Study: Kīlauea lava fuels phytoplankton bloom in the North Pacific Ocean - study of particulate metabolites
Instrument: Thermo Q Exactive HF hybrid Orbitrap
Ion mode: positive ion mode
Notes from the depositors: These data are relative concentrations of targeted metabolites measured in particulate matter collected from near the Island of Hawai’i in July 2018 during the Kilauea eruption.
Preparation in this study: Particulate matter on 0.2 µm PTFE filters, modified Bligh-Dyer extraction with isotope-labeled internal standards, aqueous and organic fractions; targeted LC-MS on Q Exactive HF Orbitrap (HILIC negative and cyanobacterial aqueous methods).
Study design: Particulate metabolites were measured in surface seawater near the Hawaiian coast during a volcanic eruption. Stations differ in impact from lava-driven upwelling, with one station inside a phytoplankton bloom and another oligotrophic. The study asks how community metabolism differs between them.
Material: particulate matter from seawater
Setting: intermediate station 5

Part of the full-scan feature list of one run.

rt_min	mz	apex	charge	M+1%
6.68	280.1578	1.1e5	-	-
6.69	343.2115	2.2e5	1	18
6.69	99.0141	4.1e4	-	-
6.69	434.2749	3.7e4	-	-
6.69	94.5460	2.0e5	-	-
6.69	181.0477	9.6e4	-	-
6.69	209.0767	8.1e4	-	-
6.70	200.1644	1.1e5	-	-
6.70	111.0205	7.4e5	-	-
6.70	491.1769	7.8e4	-	-
6.70	185.1172	3.8e4	-	-
6.71	156.9905	2.8e5	-	-
6.71	205.0859	7.1e4	-	-
6.71	102.0424	4.7e4	-	-
6.71	188.5634	2.0e5	-	-
6.71	411.2198	3.7e4	-	-
6.72	99.0139	4.4e4	-	-
6.72	260.1855	4.0e4	-	-
6.72	224.9713	3.5e4	-	-
6.73	120.0238	1.1e5	-	-
6.73	111.5222	7.9e4	-	-
6.74	111.0205	7.3e5	-	-
6.74	149.0233	2.4e5	-	-
6.74	196.5496	6.7e4	-	-
6.74	262.0495	5.6e4	-	-
6.75	95.0496	5.0e5	-	-
6.75	156.9906	3.1e5	-	-
6.75	188.5633	3.1e5	-	-
6.75	102.0917	8.1e4	-	-
6.75	99.0140	3.8e4	-	-
6.75	119.0687	2.9e5	-	-
6.75	153.0110	5.9e4	-	-
6.76	167.5484	8.9e4	-	-
6.76	426.2696	4.5e4	-	-
6.77	209.0766	7.6e4	-	-
6.77	141.9835	7.1e4	-	-
6.77	274.0895	5.1e4	-	-
6.77	180.5742	4.1e4	-	-
6.77	183.9449	3.4e4	-	-
6.77	197.0201	4.8e4	-	-
6.78	223.0125	4.1e4	-	-
6.79	181.0716	3.8e4	-	-
6.80	111.0206	6.1e5	-	-
6.80	222.6047	6.4e4	-	-
6.80	188.5633	3.0e5	-	-
6.81	231.1430	7.6e4	-	-
6.82	111.0205	7.0e5	-	-
6.82	104.0090	4.4e4	-	-
6.83	125.0454	3.6e4	-	-
6.83	156.9906	3.2e5	-	-
6.83	209.0766	9.1e4	-	-
6.83	141.9835	7.8e4	-	-
6.83	197.0199	4.8e4	-	-
6.86	90.0088	3.8e4	-	-
6.86	99.0139	3.8e4	-	-
6.86	111.0205	6.6e5	-	-
6.87	188.5633	2.6e5	-	-
6.87	180.5745	3.7e4	-	-
6.87	157.9873	3.4e4	-	-
6.87	156.9906	3.0e5	-	-
6.88	111.0205	8.4e5	-	-
6.88	167.5484	9.7e4	-	-
6.88	276.9888	5.2e4	-	-
6.88	373.1276	3.5e4	-	-
6.89	102.0423	5.5e4	-	-
6.89	197.0200	5.2e4	-	-
6.90	470.2960	4.6e4	-	-
6.90	188.5633	2.3e5	-	-
6.90	209.0766	7.7e4	-	-
6.90	244.1907	4.1e4	-	-
6.91	134.0903	7.2e4	-	-
6.91	309.2536	4.3e4	-	-
6.91	135.0965	4.0e4	-	-
6.92	133.0840	8.0e4	-	-
6.92	301.1787	4.1e4	-	-
6.93	111.0205	7.6e5	-	-
6.93	99.0141	5.2e4	-	-
6.93	222.6042	6.4e4	-	-
6.94	209.0767	8.8e4	-	-
6.94	197.0201	4.8e4	-	-
6.95	163.0753	1.1e5	-	-
6.95	261.1097	5.7e4	-	-
6.96	612.3076	3.6e4	-	-
6.96	102.0916	6.2e4	-	-
6.97	95.0496	3.7e5	-	-
6.97	227.1277	8.0e4	-	-
6.97	181.1222	6.4e4	-	-
6.97	209.5729	3.6e4	-	-
6.98	362.1697	6.7e4	-	-
6.99	171.0344	4.4e5	-	-
6.99	111.0205	6.5e5	-	-
6.99	124.0432	1.7e5	-	-
6.99	601.2597	5.2e4	-	-
6.99	102.0426	5.0e4	-	-
6.99	338.0904	4.4e4	-	-
7.01	111.0205	6.3e5	-	-
7.01	513.3246	2.9e5	1	22
7.02	167.5484	7.9e4	-	-
7.03	192.1382	1.1e5	-	-
7.03	514.3219	3.7e4	-	-
7.04	156.9906	2.9e5	-	-
7.05	169.0087	6.2e4	-	-
7.05	171.0056	2.0e5	-	-
7.05	197.0201	5.7e4	-	-
7.05	293.9302	3.8e4	-	-
7.06	173.9597	3.7e4	-	-
7.06	101.7687	3.6e4	-	-
7.06	102.3006	3.5e4	-	-
7.07	163.0753	9.1e4	-	-
7.07	261.1097	8.0e4	-	-
7.07	239.1277	6.9e4	-	-
7.07	99.0140	3.9e4	-	-
7.08	111.0205	6.7e5	-	-
7.08	152.0385	5.9e4	-	-
7.09	219.1430	7.9e4	-	-
7.10	102.1281	6.2e5	-	-
7.10	156.9906	2.3e5	-	-
7.10	246.2427	1.1e5	1	16
7.11	456.2745	1.2e5	1	34
7.11	112.0872	6.5e5	-	-
7.11	151.0976	3.6e5	-	-
7.11	97.0764	3.4e5	-	-
7.11	124.0870	3.1e5	-	-
7.11	125.0380	2.9e5	-	-
7.11	124.0412	2.2e5	-	-
7.11	113.1076	1.9e5	-	-
7.11	165.1135	1.3e5	-	-
7.11	96.0812	1.1e5	-	-
7.11	125.0823	1.1e5	-	-
7.11	95.0608	7.6e4	-	-
7.11	113.0712	7.1e4	-	-
7.11	125.0710	6.4e4	-	-
7.11	297.2060	5.6e4	-	-
7.13	113.5176	3.5e4	-	-
7.13	558.3485	7.0e4	-	-
7.13	241.1798	5.7e4	-	-
7.13	193.0626	3.9e4	-	-
7.13	99.0140	3.6e4	-	-
7.14	229.1435	5.1e4	-	-
7.14	156.9906	2.6e5	-	-
7.14	188.5634	2.2e5	-	-
7.14	102.0917	7.0e4	-	-
7.15	148.1058	3.5e4	-	-
7.16	111.0205	6.2e5	-	-
7.17	111.5222	7.7e4	-	-
7.17	95.0496	3.3e5	-	-
7.18	102.0917	7.4e4	-	-
7.18	99.0139	3.5e4	-	-
7.19	168.0161	4.9e5	-	-
7.19	90.0089	3.5e4	-	-
7.19	188.5634	2.2e5	-	-
7.19	315.1579	4.2e4	-	-
7.20	156.9906	3.0e5	-	-
7.20	102.0422	5.5e4	-	-
7.20	637.3076	3.6e5	1	34
7.20	557.3509	1.3e5	1	33
7.20	218.1571	6.3e4	-	-
7.21	111.0205	6.0e5	-	-
7.22	94.5472	1.8e5	-	-
7.22	124.0448	6.3e4	-	-
7.22	253.1434	4.9e4	-	-
7.22	602.3746	4.7e4	-	-
7.23	209.0767	7.7e4	-	-
7.23	304.6903	4.0e4	-	-
7.24	230.1750	8.7e5	1	11
7.24	184.1696	1.2e5	-	-
7.24	275.2329	1.1e5	-	-
7.24	217.1434	1.0e5	-	-
7.24	252.1569	9.2e4	-	-
7.24	166.1590	9.0e4	-	-
7.24	153.1273	4.8e4	-	-
7.25	188.5633	2.6e5	-	-
7.25	158.1539	1.5e5	-	-
7.25	337.1434	6.8e4	-	-
7.25	149.1325	5.1e4	-	-
7.25	181.1222	4.4e4	-	-
7.25	189.5886	4.0e4	-	-
7.25	199.1328	3.9e4	-	-
7.25	99.0141	4.5e4	-	-
7.25	201.1499	4.1e4	-	-
7.26	109.0420	9.9e4	-	-
7.26	183.9885	5.8e4	-	-
7.26	209.0597	4.5e4	-	-
7.26	141.9835	7.6e4	-	-
7.27	111.0205	7.5e5	-	-
7.27	156.9906	3.3e5	-	-
7.27	197.0201	6.2e4	-	-
7.27	102.0266	5.7e4	-	-
7.28	102.0917	7.8e4	-	-
7.28	287.1406	5.1e4	-	-
7.28	101.7688	3.5e4	-	-
7.29	95.0443	3.7e5	-	-
7.30	295.1503	7.4e4	-	-
7.30	169.0088	6.4e4	-	-
7.30	222.6052	5.9e4	-	-
7.31	188.5634	2.6e5	-	-
7.31	209.0766	8.7e4	-	-
7.32	156.9906	2.5e5	-	-
7.32	199.0536	3.6e4	-	-
7.33	95.0496	3.4e5	-	-
7.35	342.2639	2.6e5	1	24
7.35	222.6030	6.2e4	-	-
7.36	124.0413	1.9e5	-	-
7.36	168.9606	6.8e4	-	-
7.37	223.0636	4.6e4	-	-
7.38	199.9879	8.8e5	-	-
7.38	315.2643	1.5e5	-	-
7.38	197.0201	5.2e4	-	-
7.38	356.2795	4.9e4	-	-
7.38	199.0294	4.3e5	-	-
7.38	156.9906	2.8e5	-	-
7.38	102.0916	6.0e4	-	-
7.38	183.0338	3.8e4	-	-
7.38	191.1066	3.5e4	-	-
7.39	124.0432	1.6e5	-	-
7.39	209.0767	8.2e4	-	-
7.39	124.0452	5.0e4	-	-
7.40	95.5460	4.1e4	-	-
7.40	166.0644	2.1e5	-	-
7.40	165.0702	9.3e4	-	-
7.40	102.0916	7.2e4	-	-
7.40	99.0138	3.5e4	-	-
7.41	120.0238	7.6e4	-	-
7.41	181.1586	3.8e4	-	-
7.41	216.1958	3.5e5	1	12
7.41	198.1852	8.6e4	-	-
7.43	111.0205	7.1e5	-	-
7.43	156.9906	2.6e5	-	-
7.43	222.6037	6.3e4	-	-
7.43	167.1430	6.0e4	-	-
7.43	185.1536	5.9e4	-	-
7.44	194.0594	4.1e4	-	-
7.45	111.0206	6.2e5	-	-
7.46	181.0477	1.3e5	-	-
7.46	94.5459	2.8e5	-	-
7.46	165.0677	1.9e5	-	-
7.46	202.2165	7.5e4	-	-
7.46	180.5744	3.7e4	-	-
7.47	208.1332	5.3e4	-	-
7.47	111.0205	6.0e5	-	-
7.47	220.0788	1.2e5	-	-
7.47	197.0201	6.4e4	-	-
7.47	222.6051	4.7e4	-	-
7.47	300.1057	4.5e4	-	-
7.48	141.9835	6.5e4	-	-
7.48	297.1473	3.6e4	-	-
7.48	102.0917	9.0e4	-	-
7.49	111.0206	6.3e5	-	-
7.49	156.9906	2.8e5	-	-
7.49	260.1133	1.5e5	-	-
7.49	299.2218	7.6e4	-	-
7.49	239.1642	6.6e4	-	-
7.49	508.8281	4.0e4	-	-
7.50	95.0496	2.7e5	-	-
7.52	199.5656	8.5e4	-	-
7.54	156.9906	2.9e5	-	-
7.54	188.5634	2.1e5	-	-
7.54	124.0446	4.8e4	-	-
7.55	286.1568	7.0e4	-	-
7.55	198.0171	4.4e4	-	-
7.56	330.1798	4.7e4	-	-
7.57	393.2094	2.0e5	1	21
7.58	188.5634	2.2e5	-	-
7.58	222.6045	5.8e4	-	-
7.59	126.0055	6.7e4	-	-
7.59	156.9906	3.0e5	-	-
7.59	166.0644	2.1e5	-	-
7.59	329.1735	5.7e4	-	-
7.60	239.1642	7.6e4	-	-
7.60	102.0917	6.7e4	-	-
7.61	484.2695	8.0e4	-	-
7.61	156.9906	3.0e5	-	-
7.61	241.1797	3.6e4	-	-
7.63	180.0218	3.4e4	-	-
7.64	102.0424	5.7e4	-	-
7.64	111.0205	8.0e5	-	-
7.64	131.5336	3.8e5	-	-
7.64	214.1800	2.6e5	1	16
7.64	131.0350	3.9e4	-	-
7.65	90.0089	4.4e4	-	-
7.66	267.1590	4.2e4	-	-
7.66	188.5634	2.4e5	-	-
7.66	198.1852	6.7e4	-	-
7.67	197.1536	4.4e4	-	-
7.68	111.5221	7.5e4	-	-
7.68	197.0201	7.0e4	-	-
7.68	218.1570	5.0e4	-	-
7.69	111.0205	7.1e5	-	-
7.70	489.2421	4.1e4	-	-
7.71	183.9885	6.4e4	-	-
7.72	102.0257	5.7e4	-	-
7.72	123.5474	3.6e4	-	-
7.73	156.9906	2.7e5	-	-
7.73	101.7688	3.8e4	-	-
7.73	173.9596	3.5e4	-	-
7.73	102.3007	3.5e4	-	-
7.73	99.0140	3.7e4	-	-
7.75	188.5634	3.1e5	-	-
7.75	176.5537	3.5e4	-	-
7.76	156.9906	2.9e5	-	-
7.76	167.5484	1.1e5	-	-
7.76	209.0767	9.3e4	-	-
7.77	188.5633	2.6e5	-	-
7.77	102.0427	5.4e4	-	-
7.77	99.0141	3.9e4	-	-
7.77	102.0420	6.5e4	-	-
7.77	348.2744	5.5e4	-	-
7.77	295.2266	4.0e4	-	-
7.78	109.5219	2.6e5	-	-
7.78	167.5484	7.7e4	-	-
7.78	111.0236	4.0e4	-	-
7.78	196.5497	6.4e4	-	-
7.78	108.0578	5.5e4	-	-
7.79	156.9906	2.9e5	-	-
7.80	95.0496	2.9e5	-	-
7.81	169.0087	5.8e4	-	-
7.82	111.5222	8.4e4	-	-
7.83	309.1308	1.0e5	-	-
7.83	113.0600	5.2e4	-	-
7.83	290.2688	5.2e4	-	-
7.83	90.0088	4.0e4	-	-
7.83	304.1754	5.2e4	-	-
7.83	276.0147	5.1e4	-	-
7.84	99.0139	3.8e4	-	-
7.84	131.0350	3.6e4	-	-
7.84	102.0916	6.2e4	-	-
7.85	274.9931	9.3e4	-	-
7.86	156.9906	2.4e5	-	-
7.86	188.5633	2.2e5	-	-
7.88	111.0205	6.9e5	-	-
7.88	218.1571	4.7e4	-	-
7.89	188.5633	2.3e5	-	-
7.89	131.0350	4.4e4	-	-
7.89	102.0916	7.0e4	-	-
7.90	102.0423	6.0e4	-	-
7.90	95.0496	2.9e5	-	-
7.90	141.9835	7.8e4	-	-
7.91	188.5634	2.3e5	-	-
7.91	262.2377	8.1e4	-	-
7.91	99.0138	3.6e4	-	-
7.92	209.0767	9.3e4	-	-
7.92	195.1380	8.4e4	-	-
7.92	208.5964	6.0e4	-	-
7.92	255.1590	9.1e5	1	17
7.92	111.0205	8.3e5	-	-
7.92	156.9906	2.9e5	-	-
7.92	300.2169	1.4e5	-	-
7.93	272.1856	3.2e5	1	13
7.94	102.0916	7.0e4	-	-
7.94	277.1410	4.2e4	-	-
7.95	353.1570	6.6e4	-	-
7.95	348.2016	6.5e4	-	-
7.95	304.6903	3.9e4	-	-
7.95	99.0140	3.6e4	-	-
7.95	260.1219	1.4e5	-	-
7.95	180.5746	3.4e4	-	-
7.96	156.9906	2.8e5	-	-
7.96	138.1278	4.7e4	-	-
7.96	266.1726	6.3e5	1	13
7.96	198.1852	5.3e5	1	16
7.96	289.2485	5.1e5	1	15
7.96	180.1746	3.1e5	1	12
7.96	245.1747	1.5e5	-	-
7.96	181.1586	1.2e5	-	-
7.96	208.1696	1.0e5	-	-
7.96	182.5990	9.4e4	-	-
7.96	227.1641	9.0e4	-	-
7.96	183.9885	6.6e4	-	-
7.96	203.1122	6.6e4	-	-
7.96	209.1536	6.5e4	-	-
7.96	173.1325	5.1e4	-	-
7.96	323.1642	4.3e4	-	-
7.97	163.1481	1.4e5	-	-
7.97	102.0917	6.5e4	-	-
7.97	124.1122	5.1e4	-	-
7.97	152.1433	3.8e4	-	-
7.98	95.0860	5.9e4	-	-
7.98	179.0863	4.8e4	-	-
7.98	337.8568	3.5e4	-	-
7.98	358.1747	2.0e5	1	31
7.98	236.0855	1.2e5	-	-
7.98	312.1693	5.6e4	-	-
7.99	188.5634	2.4e5	-	-
7.99	231.1591	1.2e5	-	-
8.00	351.1591	5.9e4	-	-
8.00	156.9906	2.8e5	-	-
8.01	200.9912	5.0e4	-	-
8.01	176.0832	4.2e4	-	-
8.01	196.5965	4.2e4	-	-
8.01	213.1484	3.5e4	-	-
8.01	167.1430	3.8e4	-	-
8.02	209.0767	8.3e4	-	-
8.03	149.0233	6.4e5	1	8
8.03	223.0965	1.8e5	1	17
8.03	430.1627	3.8e4	-	-
8.03	177.0546	2.4e5	1	11
8.03	190.0499	8.7e4	-	-
8.04	245.0785	5.1e4	-	-
8.04	179.1066	4.0e4	-	-
8.04	195.1016	5.4e4	-	-
